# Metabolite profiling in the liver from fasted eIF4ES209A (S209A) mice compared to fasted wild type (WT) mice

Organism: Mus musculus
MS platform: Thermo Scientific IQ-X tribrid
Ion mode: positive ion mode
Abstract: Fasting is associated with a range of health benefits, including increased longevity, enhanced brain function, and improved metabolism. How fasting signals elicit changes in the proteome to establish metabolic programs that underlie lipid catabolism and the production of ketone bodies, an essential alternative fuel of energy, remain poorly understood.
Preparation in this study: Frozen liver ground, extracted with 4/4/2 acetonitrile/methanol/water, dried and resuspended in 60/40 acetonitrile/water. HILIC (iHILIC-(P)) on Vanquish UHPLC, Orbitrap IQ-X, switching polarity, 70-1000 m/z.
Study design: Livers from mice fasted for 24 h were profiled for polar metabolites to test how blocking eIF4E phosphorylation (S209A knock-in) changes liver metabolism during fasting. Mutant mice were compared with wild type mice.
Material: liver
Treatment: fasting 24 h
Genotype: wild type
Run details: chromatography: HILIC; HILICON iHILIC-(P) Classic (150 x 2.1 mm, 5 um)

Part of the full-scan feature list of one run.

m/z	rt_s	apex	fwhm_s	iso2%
759.713	761	2.8e4	8	-
383.218	763	8.9e4	77	-
279.915	763	6.7e4	16	-
127.050	763	5.8e4	230	-
524.769	763	5.8e4	11	-
502.788	763	5.2e4	11	-
319.880	763	4.5e4	13	-
325.884	763	3.4e4	16	-
146.092	763	3.2e4	88	-
170.118	763	3.1e4	88	-
321.913	763	2.7e4	16	-
199.181	765	3.9e5	257	-
284.870	765	1.8e5	19	-
98.071	765	1.5e5	8	-
310.202	765	1.2e5	79	-
241.155	765	8.2e4	85	-
300.844	765	5.6e4	17	-
939.850	765	4.4e4	11	-
903.972	765	3.5e4	17	-
87.055	765	3.1e4	86	-
150.077	765	2.5e4	88	-
166.086	766	6.9e4	254	-
306.852	766	5.8e4	19	-
332.186	766	3.7e4	82	-
169.134	769	1.5e5	251	-
903.857	769	6.3e4	14	-
143.082	769	5.1e4	93	-
145.134	769	4.7e4	85	-
116.082	769	3.6e4	19	-
322.826	769	3.1e4	20	-
123.040	771	2.0e5	139	-
252.144	771	1.6e5	90	-
250.119	771	1.4e5	94	-
247.094	771	4.9e4	77	-
870.529	771	4.0e4	8	-
169.097	771	3.8e4	83	-
308.186	771	3.3e4	85	-
405.200	772	3.9e4	44	-
111.092	774	1.2e5	232	-
279.093	774	7.4e4	85	-
